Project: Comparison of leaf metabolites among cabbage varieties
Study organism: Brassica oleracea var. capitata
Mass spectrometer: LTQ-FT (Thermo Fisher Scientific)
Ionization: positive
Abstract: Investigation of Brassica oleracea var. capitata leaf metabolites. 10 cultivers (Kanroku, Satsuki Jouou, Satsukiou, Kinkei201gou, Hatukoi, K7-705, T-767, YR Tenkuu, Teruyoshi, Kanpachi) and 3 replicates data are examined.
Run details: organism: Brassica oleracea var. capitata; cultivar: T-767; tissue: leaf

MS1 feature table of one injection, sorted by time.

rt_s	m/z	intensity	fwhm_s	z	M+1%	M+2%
1381	1123.599	1.5e4	27	-	-	-
1383	249.206	2.2e4	10	-	-	-
1383	818.914	1.7e4	49	-	-	-
1385	376.042	3.9e4	616	-	-	-
1385	551.853	1.3e4	25	-	-	-
1388	355.150	2.0e4	13	-	-	-
1390	382.029	2.2e4	40	-	-	-
1390	309.997	1.6e4	25	-	-	-
1391	143.118	1.2e4	15	-	-	-
1393	540.593	8.4e3	14	-	-	-
1397	249.206	1.7e4	12	-	-	-
1397	198.185	1.6e4	35	-	-	-
1397	324.207	1.2e4	31	-	-	-
1399	532.166	3.6e4	8	-	-	-
1399	1062.338	3.3e4	8	-	-	-
1399	425.596	3.0e4	8	-	-	-
1399	532.183	2.4e4	10	-	-	-
1399	495.114	1.2e4	18	-	-	-
1399	810.952	8.3e3	10	-	-	-
1401	1107.367	2.2e4	8	-	-	-
1401	1188.032	2.0e4	11	-	-	-
1401	224.185	1.7e4	17	-	-	-
1403	336.104	2.4e4	12	-	-	-
1403	336.100	2.1e4	14	-	-	-
1403	142.097	1.0e4	64	-	-	-
1405	688.234	3.2e4	7	-	-	-
1405	353.126	3.1e4	10	-	-	-
1405	944.382	2.8e4	9	1	56	-
1405	713.135	2.7e4	7	-	-	-
1405	743.171	2.4e4	7	-	-	-
1405	811.903	9.8e3	34	-	-	-
1406	391.041	3.5e4	12	-	-	-
1406	999.319	2.8e4	11	-	-	-
1406	391.035	2.7e4	11	-	-	-
1406	612.208	1.8e4	26	-	-	-
1406	223.608	1.2e4	27	-	-	-
1406	1118.794	8.0e3	23	-	-	-
1415	195.087	1.5e4	47	-	-	-
1417	492.207	2.7e4	8	-	-	-
1417	198.185	1.8e4	12	-	-	-
1417	1104.706	1.1e4	32	-	-	-
1417	223.603	1.0e4	36	-	-	-
1419	471.136	2.1e4	8	-	-	-
1423	224.185	2.0e4	18	-	-	-
1423	385.160	1.9e4	12	-	-	-
1423	199.029	1.1e4	66	-	-	-
1423	610.295	1.0e4	17	-	-	-
1425	308.000	2.2e4	56	-	-	-
1425	551.852	1.8e4	36	-	-	-
1433	249.206	1.9e4	37	-	-	-
1433	198.185	1.5e4	35	-	-	-
1433	223.607	1.4e4	44	-	-	-
1433	540.939	1.2e4	23	-	-	-
1433	609.234	8.4e3	70	-	-	-
1433	540.927	7.7e3	35	-	-	-
1435	469.347	7.3e3	28	-	-	-
1435	469.339	7.3e3	50	-	-	-
1437	541.281	2.6e4	44	-	-	-
1439	324.206	7.9e3	14	-	-	-
1441	1102.620	9.2e3	23	-	-	-
1441	811.877	8.4e3	65	-	-	-
1443	405.060	3.8e4	6	-	-	-
1443	377.046	7.6e3	16	-	-	-
1445	195.087	1.4e4	17	-	-	-
1447	422.087	3.0e4	7	-	-	-
1449	381.035	3.0e4	24	-	-	-
1449	224.185	1.8e4	12	-	-	-
1451	382.029	2.0e4	30	-	-	-
1453	1146.752	2.0e4	94	-	-	-
1455	474.233	2.4e4	9	-	-	-
1455	610.304	1.2e4	57	-	-	-
1455	1101.763	6.5e3	14	-	-	-
1455	378.017	6.0e3	48	-	-	-
1458	903.291	3.1e4	8	-	-	-
1458	249.206	2.1e4	23	-	-	-
1458	819.415	1.0e4	12	-	-	-
1458	1119.767	7.9e3	28	-	-	-
1460	224.185	1.9e4	34	-	-	-
1460	391.284	1.2e4	63	-	-	-
1460	324.207	9.7e3	62	-	-	-
1460	1104.709	8.2e3	19	-	-	-
1461	610.273	2.2e4	81	-	-	-
1461	294.263	1.3e4	32	-	-	-
1461	143.118	1.1e4	80	-	-	-
1463	1123.720	8.4e3	21	-	-	-
1463	810.953	6.6e3	26	-	-	-
1465	308.000	1.6e4	24	-	-	-
1465	493.117	1.2e4	28	-	-	-
1465	199.029	1.1e4	60	-	-	-
1469	1102.623	9.0e3	19	-	-	-
1469	381.027	8.8e3	23	-	-	-
1473	818.411	2.8e4	14	-	-	-
1473	249.206	1.7e4	11	-	-	-
1473	198.185	1.3e4	37	-	-	-
1475	470.342	5.1e3	20	-	-	-
1477	195.087	1.4e4	21	-	-	-
1477	223.609	1.0e4	12	-	-	-
1479	1140.654	1.3e4	83	-	-	-
1481	459.222	3.4e4	9	-	-	-
1481	178.035	2.4e4	10	-	-	-
1481	812.420	1.3e4	49	-	-	-
1483	142.097	1.2e4	34	-	-	-
1486	224.185	1.4e4	9	-	-	-
1486	610.295	1.3e4	21	-	-	-
1486	811.878	8.1e3	27	-	-	-
1486	235.173	4.9e3	12	-	-	-
1488	381.035	2.3e4	14	-	-	-
1488	610.305	7.8e3	64	-	-	-
1488	540.594	7.6e3	11	-	-	-
1491	382.029	2.0e4	18	-	-	-
1491	195.087	1.2e4	14	-	-	-
1493	607.265	9.2e3	12	-	-	-
1493	1118.764	8.5e3	27	-	-	-
1493	377.047	6.6e3	28	-	-	-
1495	1146.752	2.2e4	28	-	-	-
1497	294.264	9.9e3	16	-	-	-
1497	811.900	8.7e3	24	-	-	-
1500	526.142	2.5e4	10	-	-	-
1502	1132.737	9.4e3	18	-	-	-
1504	380.028	3.0e4	263	-	-	-
1504	223.609	1.2e4	41	-	-	-
1504	267.236	9.6e3	17	-	-	-
1505	625.162	1.7e4	11	-	-	-
1505	378.017	6.4e3	30	-	-	-
1507	381.035	2.8e4	43	-	-	-
1507	1119.766	5.1e3	34	-	-	-
1511	382.029	2.3e4	31	-	-	-
1511	249.206	2.1e4	33	-	-	-
1511	1101.738	8.8e3	19	-	-	-
1511	1124.602	6.9e3	18	-	-	-
1514	391.284	1.0e4	32	-	-	-
1514	810.954	9.7e3	63	-	-	-
1516	528.624	2.6e4	14	2	71	-
1518	249.206	2.2e4	66	-	-	-
1520	834.407	9.2e3	14	-	-	-
1523	195.087	9.9e3	12	-	-	-
1523	811.877	7.3e3	10	-	-	-
1523	376.021	6.2e3	14	-	-	-
1528	612.207	1.5e4	18	-	-	-
1528	540.604	1.0e4	21	-	-	-
1530	495.113	1.3e4	29	-	-	-
1530	223.612	1.1e4	43	-	-	-
1532	540.593	8.2e3	51	-	-	-
1534	610.273	2.1e4	62	-	-	-
1534	948.290	1.2e4	8	-	-	-
1536	707.186	2.8e4	10	-	-	-
1536	224.185	1.9e4	49	-	-	-
1536	369.116	1.5e4	9	-	-	-
1536	309.997	1.4e4	31	-	-	-
1538	738.231	2.2e4	19	-	-	-
1538	493.116	1.4e4	52	-	-	-
1538	195.087	1.1e4	22	-	-	-
1538	1102.737	8.2e3	21	-	-	-
1540	610.211	2.9e4	13	1	43	-
1540	143.118	1.1e4	17	-	-	-
1540	737.213	1.1e4	9	-	-	-
1540	239.211	5.9e3	11	-	-	-
1543	381.035	2.4e4	13	-	-	-
1543	308.000	1.3e4	18	-	-	-
1543	294.263	9.4e3	21	-	-	-
1545	551.852	1.8e4	44	-	-	-
1545	812.418	1.3e4	51	-	-	-
1545	811.878	7.6e3	65	-	-	-
1547	380.037	1.3e4	25	-	-	-
1547	241.074	1.1e4	54	-	-	-
1549	382.028	2.1e4	11	-	-	-
1549	1102.622	9.6e3	51	-	-	-
1551	198.185	1.5e4	62	-	-	-
1551	308.000	1.5e4	29	-	-	-
1551	143.118	8.9e3	9	-	-	-
1551	223.614	8.4e3	17	-	-	-
1551	1124.606	6.0e3	25	-	-	-
1553	142.097	1.2e4	9	-	-	-
1553	377.045	8.4e3	22	-	-	-
1556	381.035	2.7e4	15	-	-	-
1556	249.200	5.8e3	23	-	-	-
1558	382.029	1.9e4	15	-	-	-
1558	811.438	6.8e3	11	-	-	-
1559	1146.752	2.2e4	78	1	73	-
1559	1120.645	6.0e3	17	-	-	-
1563	810.452	1.2e4	98	-	-	-
1563	610.305	9.0e3	47	-	-	-
1565	306.097	1.5e4	9	-	-	-
1567	381.035	2.5e4	13	-	-	-
1567	308.000	1.6e4	23	-	-	-
1567	1132.738	1.1e4	47	1	77	-
1567	609.235	7.4e3	32	-	-	-
1570	195.087	1.2e4	31	-	-	-
1574	198.185	1.7e4	20	-	-	-
1574	223.614	1.4e4	35	-	-	-
1578	811.918	3.9e4	179	-	-	-
1578	382.029	2.1e4	22	-	-	-
1578	1121.729	1.7e4	27	-	-	-
1578	1495.722	1.6e4	76	-	-	-
1580	625.275	1.8e4	19	-	-	-
1580	142.097	1.3e4	17	-	-	-
1582	224.185	2.3e4	11	-	-	-
1582	239.211	1.1e4	34	-	-	-
1585	381.035	2.8e4	17	-	-	-
1587	811.439	6.7e3	46	-	-	-
